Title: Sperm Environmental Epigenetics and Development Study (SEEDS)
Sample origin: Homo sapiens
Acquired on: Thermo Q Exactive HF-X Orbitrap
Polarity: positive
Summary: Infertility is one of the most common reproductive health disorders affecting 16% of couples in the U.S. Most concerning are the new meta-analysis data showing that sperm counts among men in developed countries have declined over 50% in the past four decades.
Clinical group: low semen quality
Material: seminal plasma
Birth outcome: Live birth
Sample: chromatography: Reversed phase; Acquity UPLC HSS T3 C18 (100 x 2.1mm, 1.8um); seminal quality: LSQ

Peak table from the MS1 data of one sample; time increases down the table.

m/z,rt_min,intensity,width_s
145.1013,10.40,1.6e6,6
159.1169,10.40,1.5e6,12
357.2248,10.40,1.4e6,6
121.0649,10.40,1.2e6,6
147.0806,10.40,1.2e6,4
450.1700,10.40,1.2e6,6
436.1544,10.40,1.2e6,6
161.0962,10.40,1.1e6,7
109.0649,10.40,1.0e6,7
421.2561,10.49,5.9e6,6
241.1410,10.49,2.8e6,6
193.1201,10.49,2.4e6,9
245.9853,10.49,1.7e6,109
209.1149,10.49,1.5e6,8
389.1635,10.55,3.0e6,9
118.1227,10.57,2.8e7,15
134.1176,10.57,1.4e7,43
236.0716,10.57,1.2e7,5
168.9804,10.57,1.1e7,137
214.0896,10.57,7.0e6,5
314.2324,10.57,2.9e6,8
145.0497,10.57,1.1e6,28
389.1934,10.57,9.3e5,6
246.2427,10.60,6.8e6,5
417.2247,10.60,3.8e6,5
349.1985,10.60,3.0e6,6
405.2248,10.60,2.3e6,8
273.1848,10.60,2.2e6,6
291.1954,10.60,1.2e6,12
309.2054,10.60,1.1e6,6
737.0504,10.65,2.1e7,5
391.1791,10.65,1.1e7,6
257.1535,10.65,9.2e6,6
271.2055,10.65,5.5e6,6
353.2321,10.65,5.4e6,6
289.2161,10.65,5.1e6,6
423.2053,10.65,4.6e6,9
389.1410,10.65,4.5e6,6
420.1593,10.65,4.4e6,6
347.1827,10.65,3.9e6,9
271.1691,10.65,3.6e6,9
377.2304,10.65,3.2e6,6
301.2161,10.65,2.7e6,4
281.1899,10.65,2.5e6,6
409.1519,10.65,2.3e6,8
397.1962,10.65,2.1e6,6
159.1169,10.65,2.0e6,6
289.1797,10.65,1.9e6,15
319.2265,10.65,1.9e6,4
307.1904,10.65,1.7e6,15
407.1516,10.65,1.7e6,6
388.1332,10.65,1.4e6,6
229.1587,10.65,1.3e6,8
117.0700,10.65,1.3e6,8
131.0857,10.65,1.1e6,8
129.0700,10.65,1.0e6,11
182.0236,10.70,1.1e7,73
395.2404,10.70,2.5e6,6
818.1001,10.72,2.8e7,9
196.0030,10.72,2.4e7,43
419.2404,10.72,1.4e7,11
120.9795,10.72,1.4e7,23
349.1983,10.72,3.1e6,8
225.1097,10.72,2.6e6,6
299.2006,10.80,2.8e7,5
151.0054,10.80,1.7e7,5
407.1518,10.80,3.1e6,5
397.1963,10.80,2.2e6,5
271.2057,10.80,2.1e6,5
281.1900,10.80,1.6e6,8
289.2162,10.80,1.6e6,6
367.2092,10.80,1.0e6,6
391.1793,10.83,1.1e7,5
409.1522,10.83,1.9e6,5
221.1149,10.83,1.6e6,6
163.9767,10.91,2.8e7,17
196.0030,10.91,2.7e7,17
173.0289,10.91,1.8e7,41
120.9795,10.91,1.5e7,19
99.0805,10.91,1.4e7,42
134.9966,10.91,8.9e6,45
84.9597,10.91,8.6e6,240
127.1231,10.91,3.1e6,548
194.0077,10.91,1.7e6,256
227.1254,10.91,1.7e6,25
209.1512,10.91,1.3e6,8
241.1410,10.93,2.5e7,6
209.1149,10.93,1.3e7,6
187.1330,10.93,9.1e6,6
109.1013,10.93,5.6e6,6
351.2143,10.93,1.5e6,11
271.0852,10.93,1.2e6,6
155.1068,10.93,1.1e6,9
419.2404,10.96,3.9e6,5
361.2373,10.96,2.2e6,5
343.2267,10.96,1.6e6,8
375.2142,10.99,5.1e6,6
299.2005,10.99,1.7e6,8
268.1882,11.01,1.8e6,6
83.0216,11.01,1.6e6,44
163.0754,11.01,1.5e6,14
214.1802,11.01,1.3e6,6
116.9840,11.04,1.4e6,11
421.2560,11.07,5.3e6,6
179.1043,11.07,3.1e6,6
139.1118,11.07,2.1e6,331
157.1224,11.07,1.2e6,8
163.9767,11.09,2.8e7,38
261.1096,11.12,1.6e7,6
139.0547,11.12,2.5e6,262
161.9814,11.12,1.8e6,348
273.1848,11.14,3.3e6,6
237.1460,11.17,6.3e6,6
118.1227,11.20,2.9e7,33
196.0029,11.20,2.7e7,14
151.0053,11.20,2.1e7,13
168.9804,11.20,1.4e7,41
245.0783,11.20,4.2e6,9
227.9747,11.20,1.0e6,205
145.0496,11.20,9.8e5,22
177.0184,11.20,9.4e5,191
70.9805,11.22,9.3e5,297
399.2140,11.25,4.1e6,5
359.2215,11.25,2.1e6,5
209.1532,11.25,1.5e6,5
231.1744,11.30,1.5e7,5
213.1461,11.30,6.7e6,6
159.1169,11.30,6.0e6,5
177.1275,11.30,5.2e6,5
91.0543,11.30,3.8e6,11
203.1795,11.30,2.3e6,6
133.1013,11.30,2.2e6,9
119.0857,11.30,1.6e6,9
239.1252,11.30,1.5e6,5
149.1326,11.30,1.4e6,6
93.0700,11.30,1.1e6,11
94.0414,11.30,1.0e6,12
245.0784,11.35,1.6e7,5
239.1617,11.35,1.1e7,11
149.0233,11.35,4.2e6,8
163.0390,11.35,2.0e6,8
223.0962,11.35,1.8e6,9
181.0495,11.35,1.5e6,8
247.1692,11.38,9.1e6,5
397.1897,11.38,8.6e6,5
129.0700,11.38,7.2e6,5
213.1637,11.38,7.1e6,5
131.0857,11.38,5.9e6,6
305.2110,11.38,3.2e6,5
371.1807,11.38,3.0e6,6
245.1899,11.38,2.9e6,8
143.0856,11.38,2.9e6,5
105.0700,11.38,2.6e6,9
175.1118,11.38,2.2e6,5
161.0962,11.38,1.7e6,6
217.1799,11.38,1.2e6,8
263.2005,11.38,9.6e5,8
331.1885,11.38,9.4e5,6
403.2116,11.46,1.3e7,5
443.2043,11.46,6.8e6,5
103.9782,11.48,1.7e6,276
395.2407,11.48,1.4e6,5
145.0497,11.48,9.4e5,44
255.1566,11.51,6.9e6,6
223.1305,11.51,3.9e6,8
215.1643,11.51,2.7e6,6
315.1338,11.51,1.3e6,11
434.2904,11.51,9.4e5,8
183.1381,11.51,9.3e5,8
301.1410,11.54,1.6e6,6
120.9795,11.59,1.8e7,14
182.0237,11.59,1.4e7,36
132.9584,11.59,1.1e7,14
373.1986,11.59,3.4e6,11
401.2298,11.59,2.5e6,11
361.2372,11.59,1.7e6,11
333.2060,11.59,1.5e6,11
315.1955,11.59,1.4e6,13
297.1848,11.59,9.7e5,8
180.1360,11.61,2.6e7,6
196.0030,11.61,2.6e7,24
113.0598,11.61,9.5e5,6
118.9791,11.64,2.0e7,22
134.1176,11.64,1.7e7,14
163.9876,11.64,1.1e7,76
301.2162,11.67,2.1e6,5
263.1635,11.67,1.3e6,10
303.2319,11.67,1.1e6,6
266.1726,11.72,2.0e7,5
226.1802,11.72,1.2e7,5
244.1908,11.72,1.1e7,5
397.2561,11.72,1.7e6,11
241.1409,11.75,1.2e6,8
116.9838,11.75,1.0e6,8
134.9966,11.77,7.8e6,28
179.1068,11.77,5.2e6,5
163.9767,11.80,2.5e7,13
182.0237,11.80,1.3e7,16
163.9876,11.80,1.1e7,14
235.1304,11.80,2.8e6,6
227.1642,11.80,1.4e6,8
131.1181,11.80,1.2e6,440
267.1566,11.83,2.9e6,8
301.2161,11.85,2.9e6,11
172.1697,11.85,1.8e6,5
243.1955,11.88,7.1e6,5
95.0856,11.88,5.8e6,8
193.1588,11.88,4.3e6,5
109.1013,11.88,4.3e6,8
312.1481,11.88,3.7e6,5
211.1693,11.88,3.3e6,8
268.1882,11.88,3.0e6,6
211.1305,11.88,1.9e6,6
123.1170,11.88,1.2e6,17
196.0030,11.90,2.5e7,46
132.9584,11.90,1.0e7,20
122.9750,11.90,6.9e6,97
175.1482,11.90,4.3e6,6
260.0009,11.90,1.1e6,239
163.9767,11.93,2.5e7,33
134.1176,11.93,1.7e7,20
127.0347,11.93,6.4e6,488
237.1460,11.93,1.5e6,17
255.1565,11.93,9.5e5,11
279.0933,11.96,4.1e6,5
118.9791,11.98,1.9e7,6
375.2143,12.01,2.7e7,6
317.2112,12.01,1.2e7,6
335.2216,12.01,8.7e6,6
299.2005,12.01,7.2e6,6
247.1304,12.03,1.3e6,11
151.0054,12.09,2.3e7,9
118.9791,12.09,2.1e7,8
120.9795,12.09,2.0e7,8
134.1176,12.09,1.7e7,28
168.9804,12.09,1.6e7,60
182.0237,12.09,1.5e7,44
132.9584,12.09,1.1e7,16
183.0806,12.09,9.5e6,5
134.9966,12.09,7.6e6,21
155.0296,12.09,5.1e6,405
161.0122,12.09,3.2e6,108
167.0228,12.09,2.9e6,421
193.0385,12.09,2.3e6,271
88.9910,12.09,1.0e6,267
180.0284,12.09,9.3e5,303
151.0054,12.11,2.2e7,24
197.0063,12.11,1.1e6,222
377.2299,12.14,1.2e7,6
301.2161,12.14,5.0e6,9
337.2373,12.14,5.0e6,6
319.2268,12.14,4.4e6,9
167.1067,12.19,1.9e6,7
107.0856,12.19,1.4e6,9
239.1252,12.19,1.1e6,12
281.1899,12.21,2.1e7,4
349.2372,12.21,1.5e7,4
423.2053,12.21,1.5e7,5
391.1790,12.21,1.4e7,5
271.2055,12.21,1.4e7,4
289.2160,12.21,1.4e7,4
265.2161,12.21,1.3e7,4
189.0911,12.21,1.3e7,4
245.1899,12.21,1.1e7,4
215.1431,12.21,1.0e7,4
331.2266,12.21,9.4e6,4
257.1899,12.21,8.2e6,5
397.1960,12.21,7.4e6,5
291.1954,12.21,7.4e6,4
273.1848,12.21,7.3e6,10
420.1593,12.21,6.5e6,5
388.1330,12.21,5.9e6,5
91.0543,12.21,5.7e6,5
207.1015,12.21,5.0e6,4
275.2005,12.21,3.9e6,7
105.0700,12.21,3.8e6,5
151.1119,12.21,2.4e6,4
119.0856,12.21,2.2e6,9
94.0414,12.21,2.2e6,5
161.1325,12.21,2.0e6,5
107.0492,12.21,1.8e6,5
225.1121,12.21,1.8e6,4
121.1013,12.21,1.5e6,5
109.0649,12.21,1.3e6,5
93.0700,12.21,1.3e6,5
135.1169,12.21,1.3e6,5
193.1200,12.21,1.2e6,7
121.0649,12.21,1.0e6,5
235.1689,12.21,1.0e6,9
209.1537,12.23,2.4e6,5
149.0103,12.23,2.2e6,10
427.2668,12.23,1.7e6,7
120.9795,12.25,1.9e7,9
235.1304,12.25,1.8e6,6
223.1672,12.25,1.4e6,15
291.1566,12.25,1.2e6,6
391.2091,12.31,1.1e7,5
333.2060,12.31,7.6e6,5
255.1566,12.31,7.4e6,5
134.9966,12.31,7.1e6,13
351.2159,12.31,2.4e6,8
171.1380,12.31,1.0e6,12
290.2689,12.33,1.6e7,5
223.1308,12.33,1.0e6,9
393.2247,12.36,1.2e7,4
335.2216,12.36,7.8e6,6
353.2318,12.36,4.1e6,6
348.9900,12.38,2.9e7,7
350.9870,12.38,2.9e7,7
151.0053,12.38,2.0e7,10
98.9842,12.38,1.6e7,7
327.0080,12.38,1.3e7,7
329.0050,12.38,1.2e7,7
352.9840,12.38,9.1e6,7
331.0021,12.38,4.0e6,7
131.0106,12.38,2.7e6,7
277.2162,12.41,8.8e6,4
289.2162,12.41,3.8e6,4
91.0543,12.41,3.6e6,6
105.0700,12.41,2.4e6,6
131.0857,12.41,2.0e6,6
94.0414,12.41,1.7e6,6
193.1223,12.41,1.5e6,9
320.1434,12.41,1.4e6,6
159.1169,12.41,1.4e6,6
119.0857,12.41,1.2e6,9
373.2772,12.41,1.2e6,4
107.0492,12.41,1.1e6,6
93.0700,12.41,1.0e6,9
263.0561,12.43,4.0e6,28
263.1253,12.45,5.4e6,4
181.1224,12.45,3.1e6,4
303.2318,12.48,1.1e7,5
249.1097,12.48,7.1e6,5
230.2479,12.48,1.7e6,6
151.0054,12.50,2.2e7,6
299.1828,12.50,3.3e6,5
134.9966,12.53,7.0e6,17
271.1879,12.53,1.7e6,8
277.0718,12.53,1.1e6,35
118.1227,12.58,2.9e7,8
295.2268,12.58,4.5e6,6
219.1381,12.58,1.7e6,6
237.1461,12.61,9.3e6,6
195.1381,12.61,1.8e6,11
127.1119,12.61,1.2e6,8
215.1642,12.61,1.1e6,6
309.2035,12.61,1.1e6,10
163.9876,12.63,1.2e7,41
244.2635,12.63,6.3e6,6
223.1668,12.63,1.0e6,8
353.2297,12.66,1.0e7,6
331.2478,12.66,2.0e6,6
249.1461,12.69,2.8e6,5
255.1566,12.71,1.9e6,8
185.9742,12.71,1.1e6,292
151.0053,12.74,2.4e7,11
196.0030,12.74,2.2e7,103
163.9768,12.74,2.2e7,102
134.1176,12.74,1.8e7,19
141.0911,12.74,1.6e7,5
182.0237,12.74,1.4e7,37
167.0703,12.74,1.1e7,5
144.9810,12.74,2.4e6,282
95.0492,12.74,1.2e6,6
143.1068,12.74,1.1e6,6
159.1170,12.74,1.1e6,5
332.3158,12.74,9.9e5,5
231.1356,12.74,9.2e5,9
317.1723,12.77,1.2e7,6
117.9894,12.77,1.1e6,380
209.1537,12.79,1.7e6,8
267.1566,12.79,1.6e6,9
120.9795,12.84,2.3e7,26
134.9966,12.84,6.8e6,16
244.2636,12.84,5.9e6,6
151.0054,12.87,2.2e7,6
304.2846,12.89,2.3e6,5
299.2005,12.92,2.8e7,5
405.1949,12.92,3.5e6,6
349.1985,12.95,2.1e6,5
120.9795,13.00,2.4e7,9
151.0053,13.00,2.3e7,9
118.9791,13.00,2.1e7,9
335.2216,13.00,4.2e6,5
129.1275,13.00,3.3e6,5
132.9584,13.02,1.1e7,85
149.9975,13.02,5.5e6,344
253.1409,13.02,2.5e6,6
118.9791,13.08,1.9e7,6
283.1879,13.08,6.7e6,6
134.9965,13.08,6.6e6,9
251.1617,13.08,3.4e6,6
243.1955,13.08,2.8e6,6
225.1461,13.08,9.4e5,6
275.1617,13.10,1.6e7,6
301.2162,13.10,1.1e7,5
111.1170,13.10,6.0e6,6
199.1693,13.10,5.8e6,6
319.2268,13.10,5.7e6,5
